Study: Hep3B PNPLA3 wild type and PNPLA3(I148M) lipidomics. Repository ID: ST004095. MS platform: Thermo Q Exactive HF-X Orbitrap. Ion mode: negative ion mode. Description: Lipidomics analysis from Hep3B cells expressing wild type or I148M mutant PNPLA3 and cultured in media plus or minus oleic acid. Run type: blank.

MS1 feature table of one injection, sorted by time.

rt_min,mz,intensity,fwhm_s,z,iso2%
0.15,250.965,6.8e3,33,-,-
0.38,343.213,6.4e3,71,-,-
0.40,214.257,1.4e4,30,-,-
0.51,243.496,8.1e3,21,-,-
0.53,245.139,8.4e3,11,-,-
0.58,236.142,6.8e3,40,-,-
0.59,305.082,7.8e3,6,-,-
0.63,327.181,7.3e3,37,-,-
0.64,468.897,6.9e3,37,-,-
0.66,299.223,6.4e3,51,-,-
0.76,255.124,6.6e3,20,-,-
0.87,286.951,6.8e3,20,-,-
0.89,718.857,7.6e3,7,-,-
0.92,213.055,1.2e4,5,-,-
0.95,536.885,7.0e3,37,-,-
0.98,387.103,8.8e3,19,-,-
1.01,712.840,6.9e3,52,-,-
1.01,488.894,6.9e3,16,-,-
1.03,280.967,8.3e3,24,-,-
1.06,598.855,7.0e3,30,-,-
1.09,368.962,3.2e4,5,-,-
1.09,217.109,3.1e4,3,-,-
1.09,204.956,3.0e4,4,-,-
1.09,482.877,2.9e4,5,-,-
1.09,356.925,2.9e4,6,-,-
1.09,332.922,2.9e4,5,-,-
1.09,498.919,2.7e4,5,-,-
1.09,302.828,2.7e4,6,-,-
1.09,576.863,2.7e4,10,-,-
1.09,239.129,2.7e4,6,-,-
1.09,396.892,2.7e4,5,-,-
1.09,344.979,2.6e4,5,-,-
1.09,644.852,2.6e4,6,-,-
1.09,230.956,2.5e4,4,-,-
1.09,414.890,2.5e4,5,-,-
1.09,462.880,2.5e4,5,-,-
1.09,231.125,2.3e4,4,-,-
1.09,530.867,2.2e4,5,-,-
1.09,492.900,2.1e4,10,-,-
1.09,556.883,1.9e4,5,-,-
1.09,424.912,1.9e4,5,-,-
1.09,618.852,1.7e4,6,-,-
1.11,209.926,3.2e4,3,-,-
1.11,235.084,2.8e4,3,-,-
1.11,203.093,2.4e4,4,-,-
1.11,224.803,2.0e4,10,-,-
1.11,202.929,2.0e4,7,-,-
1.11,204.114,1.6e4,5,-,-
1.11,210.897,1.4e4,11,-,-
1.11,241.144,1.0e4,27,-,-
1.11,231.087,9.8e3,31,-,-
1.13,262.075,1.7e4,205,-,-
1.13,376.068,1.5e4,59,-,-
1.13,226.801,1.2e4,18,-,-
1.14,397.109,1.2e4,5,-,-
1.14,214.879,6.5e3,13,-,-
1.16,212.895,8.1e3,72,-,-
1.16,350.085,7.7e3,90,-,-
1.19,248.953,6.8e3,12,-,-
1.21,536.885,7.7e3,36,-,-
1.22,236.142,1.1e4,29,-,-
1.22,389.120,6.5e3,19,-,-
1.22,297.162,6.4e3,19,-,-
1.24,296.981,7.9e3,48,-,-
1.34,615.128,1.2e4,5,-,-
1.34,241.010,7.1e3,115,-,-
1.39,488.000,9.7e3,8,-,-
1.39,359.071,6.4e3,64,-,-
1.40,604.873,7.0e3,41,-,-
1.45,214.250,1.7e4,54,-,-
1.45,309.173,7.3e3,24,-,-
1.55,219.984,6.5e3,16,-,-
1.56,299.223,7.7e3,13,-,-
1.56,355.158,6.9e3,18,-,-
1.56,299.150,6.6e3,23,-,-
1.58,540.907,6.9e3,31,-,-
1.63,214.246,1.3e4,13,-,-
1.63,217.107,7.1e3,31,-,-
1.64,255.233,6.6e3,6,-,-
1.66,504.937,7.8e3,43,-,-
1.69,594.344,8.6e3,49,-,-
1.73,492.991,1.1e4,49,-,-
1.74,332.922,6.5e3,91,-,-
1.79,287.223,6.5e3,19,-,-
1.82,572.924,6.4e3,49,-,-
1.85,400.909,7.6e3,128,-,-
1.85,225.113,6.8e3,17,-,-
1.88,488.894,8.8e3,17,-,-
1.90,261.099,9.8e3,16,-,-
1.90,273.034,6.8e3,127,-,-
1.90,288.992,6.4e3,56,-,-
1.93,214.245,1.1e4,9,-,-
1.96,271.155,8.4e3,84,-,-
1.96,309.173,7.4e3,41,-,-
1.96,536.885,6.7e3,34,-,-
1.96,246.093,6.6e3,53,-,-
2.05,472.918,8.1e3,80,-,-
2.06,243.087,8.1e3,8,-,-
2.08,540.906,7.8e3,33,-,-
2.08,598.856,7.3e3,10,-,-
2.15,213.077,6.9e3,40,-,-
2.17,214.246,1.6e4,14,-,-
2.17,215.005,7.8e3,44,-,-
2.17,673.322,6.6e3,39,-,-
2.20,217.112,7.5e3,88,-,-
2.22,468.897,8.2e3,97,-,-
2.22,250.965,7.0e3,84,-,-
2.22,255.233,6.9e3,12,-,-
2.25,210.897,6.4e3,7,-,-
2.27,297.957,1.3e4,46,-,-
2.28,208.973,8.6e3,86,-,-
2.30,761.606,8.4e3,26,-,-
2.33,628.876,8.3e3,29,-,-
2.33,269.176,8.0e3,11,-,-
2.34,231.087,8.2e3,16,-,-
2.41,298.156,1.0e4,6,-,-
2.41,502.027,6.8e3,27,-,-
2.41,299.150,6.7e3,19,-,-
2.41,210.897,6.5e3,14,-,-
2.41,504.937,6.4e3,25,-,-
2.42,295.228,8.5e3,64,-,-
2.42,754.827,6.4e3,12,-,-
2.44,225.113,6.8e3,25,-,-
2.49,219.984,7.9e3,29,-,-
2.50,226.801,6.9e3,69,-,-
2.52,536.885,6.7e3,7,-,-
2.57,466.900,6.9e3,15,-,-
2.57,297.162,6.7e3,80,-,-
2.58,343.213,6.8e3,20,-,-
2.60,286.951,7.4e3,42,-,-
2.60,245.139,6.4e3,80,-,-
2.61,670.865,7.3e3,29,-,-
2.63,692.856,6.4e3,37,-,-
2.65,241.144,8.5e3,94,-,-
2.65,608.894,7.8e3,31,-,-
2.65,235.085,6.6e3,28,-,-
2.66,212.895,6.8e3,55,-,-
2.68,604.873,7.5e3,16,-,-
2.68,241.010,6.6e3,16,-,-
2.69,271.155,7.9e3,10,-,-
2.74,333.096,8.2e3,54,-,-
2.80,302.829,3.7e4,7,-,-
2.80,204.041,2.6e4,4,-,-
2.80,256.955,2.3e4,4,-,-
2.80,217.072,2.2e4,5,-,-
2.80,257.139,2.2e4,4,-,-
2.80,271.192,1.9e4,4,-,-
2.80,296.981,1.7e4,4,-,-
2.83,225.113,6.8e3,32,-,-
2.83,502.027,6.5e3,29,-,-
2.85,301.202,6.8e3,7,-,-
2.87,280.967,8.5e3,17,-,-
2.87,213.077,6.7e3,32,-,-
2.88,290.942,1.0e4,52,-,-
2.88,299.223,8.4e3,108,-,-
2.88,628.877,7.9e3,28,-,-
2.90,215.005,7.3e3,41,-,-
2.91,343.995,9.0e3,117,-,-
2.91,288.992,7.1e3,9,-,-
2.93,299.186,7.4e3,164,-,-
2.93,356.924,6.9e3,16,-,-
2.93,673.322,6.7e3,20,-,-
2.93,271.119,6.5e3,11,-,-
2.95,269.861,6.4e3,16,-,-
2.98,504.937,6.8e3,38,-,-
2.99,414.889,7.5e3,7,-,-
2.99,608.894,7.2e3,18,-,-
2.99,499.157,6.6e3,9,-,-
3.01,231.087,8.1e3,17,-,-
3.03,302.828,6.9e3,16,-,-
3.03,260.916,6.6e3,9,-,-
3.04,219.984,6.8e3,56,-,-
3.06,488.894,9.1e3,39,-,-
3.06,396.891,8.4e3,96,-,-
3.07,332.922,8.7e3,5,-,-
3.07,712.840,6.8e3,22,-,-
3.07,245.103,6.5e3,11,-,-
3.10,309.173,7.9e3,65,-,-
3.10,257.212,6.8e3,9,-,-
3.12,634.894,6.7e3,42,-,-
3.14,244.001,8.1e3,21,-,-
3.15,656.886,6.7e3,27,-,-
3.17,210.897,6.9e3,17,-,-
3.17,397.369,6.4e3,7,-,-
3.20,285.171,8.1e3,42,-,-
3.21,215.005,7.5e3,40,-,-
3.21,292.019,6.5e3,21,-,-
3.25,692.857,6.4e3,9,-,-
3.26,356.925,7.1e3,13,-,-
3.31,299.150,7.0e3,34,-,-
3.31,273.098,6.9e3,14,-,-
3.32,536.885,7.5e3,61,-,-
3.34,608.894,1.1e4,15,-,-
3.34,327.254,6.4e3,4,-,-
3.37,572.856,8.9e3,24,-,-
3.37,245.139,7.2e3,38,-,-
3.37,414.890,6.9e3,15,-,-
3.39,375.060,1.7e4,274,-,-
3.39,221.082,8.6e3,92,-,-
3.40,285.909,6.9e3,60,-,-
